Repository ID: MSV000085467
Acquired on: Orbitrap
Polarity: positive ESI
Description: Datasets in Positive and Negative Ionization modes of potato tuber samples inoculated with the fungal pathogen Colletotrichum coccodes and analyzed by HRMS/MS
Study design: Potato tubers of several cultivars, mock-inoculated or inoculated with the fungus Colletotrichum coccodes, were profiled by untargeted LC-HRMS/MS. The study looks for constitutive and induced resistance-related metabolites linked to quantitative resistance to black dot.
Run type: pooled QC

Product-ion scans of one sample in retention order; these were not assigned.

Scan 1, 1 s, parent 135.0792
|M/Z|INTENSITY|
|-----|-----|
|83.0246|33|
|84.0325|128|
|93.0453|999|
|94.0531|806|
|135.0792|646|

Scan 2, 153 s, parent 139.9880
|M/Z|INTENSITY|
|-----|-----|
|56.9659|40|
|57.9357|46|
|74.0973|999|
|111.9688|22|
|114.0893|131|
|116.9723|257|
|129.9793|33|

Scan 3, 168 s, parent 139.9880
|M/Z|INTENSITY|
|-----|-----|
|56.9656|54|
|57.9356|50|
|74.0971|999|
|114.0891|160|
|116.9721|240|

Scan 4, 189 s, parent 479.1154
|M/Z|INTENSITY|
|-----|-----|
|123.8659|38|
|190.2422|31|
|246.0802|36|
|341.1052|107|
|367.1209|69|
|397.1319|122|
|433.1108|69|
|479.1153|999|

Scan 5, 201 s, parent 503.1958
|M/Z|INTENSITY|
|-----|-----|
|112.9913|63|
|131.0014|144|
|148.0043|151|
|149.0119|154|
|225.0437|116|
|340.0986|92|
|341.1069|293|
|383.1546|112|
|457.1898|999|
|503.1950|107|

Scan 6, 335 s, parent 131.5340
|M/Z|INTENSITY|
|-----|-----|
|78.9996|28|
|88.0051|623|
|97.0103|999|
|100.0146|20|
|106.0155|126|
|111.0207|24|
|115.9647|218|
|116.9726|81|

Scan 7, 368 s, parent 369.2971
|M/Z|INTENSITY|
|-----|-----|
|60.0816|47|
|369.2971|999|

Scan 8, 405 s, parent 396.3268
|M/Z|INTENSITY|
|-----|-----|
|89.0604|187|
|100.9723|59|
|133.0863|114|
|195.1223|127|
|196.1267|76|
|197.1268|66|
|396.3268|999|

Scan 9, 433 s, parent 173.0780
|M/Z|INTENSITY|
|-----|-----|
|52.0463|63|
|91.0296|139|
|105.0447|70|
|112.9584|64|
|132.0556|230|
|173.0784|999|

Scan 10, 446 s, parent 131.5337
|M/Z|INTENSITY|
|-----|-----|
|62.9299|154|
|85.0768|132|
|88.0049|767|
|91.0297|50|
|97.0101|999|
|106.0154|121|
|107.9510|50|
|115.9644|237|
|116.9721|79|
|121.9663|122|

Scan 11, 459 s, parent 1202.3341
|M/Z|INTENSITY|
|-----|-----|
|91.0579|999|
|167.0554|625|
|225.0428|473|
|239.0947|552|
|285.0099|212|
|299.0619|927|
|344.9760|211|
|355.0701|491|
|359.0283|391|
|429.0885|417|

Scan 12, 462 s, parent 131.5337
|M/Z|INTENSITY|
|-----|-----|
|62.9301|67|
|85.0769|67|
|88.0050|619|
|91.0298|213|
|97.0102|999|
|106.0154|123|
|107.9511|36|
|115.9646|225|
|116.9725|77|
|121.9665|56|

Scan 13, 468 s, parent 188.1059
|M/Z|INTENSITY|
|-----|-----|
|65.0270|229|
|106.0532|999|
|107.0610|370|
|121.9666|137|
|123.9648|230|
|123.9822|188|
|146.9977|118|
|147.0668|170|
|147.0794|715|
|165.0086|712|

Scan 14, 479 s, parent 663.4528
|M/Z|INTENSITY|
|-----|-----|
|57.0708|386|
|251.0476|52|
|327.0783|635|
|383.1411|639|
|439.2039|693|
|495.2665|999|
|551.3311|265|
|607.3906|472|
|641.5316|45|
|663.4562|558|

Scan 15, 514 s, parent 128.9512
|M/Z|INTENSITY|
|-----|-----|
|69.9347|64|
|70.9428|43|
|77.0018|35|
|86.0072|999|
|87.9450|62|
|95.0123|340|
|105.9552|50|
|111.9688|304|
|112.1004|51|
|123.9658|109|

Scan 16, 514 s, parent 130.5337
|M/Z|INTENSITY|
|-----|-----|
|71.9302|32|
|72.9380|33|
|77.9994|33|
|87.0048|999|
|90.9484|21|
|96.0100|167|
|107.9510|24|
|113.9642|267|
|125.9614|76|

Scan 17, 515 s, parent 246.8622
|M/Z|INTENSITY|
|-----|-----|
|86.1031|67|
|180.8880|137|
|190.0644|132|
|208.8836|128|
|215.9024|77|
|219.0907|999|
|226.8935|448|
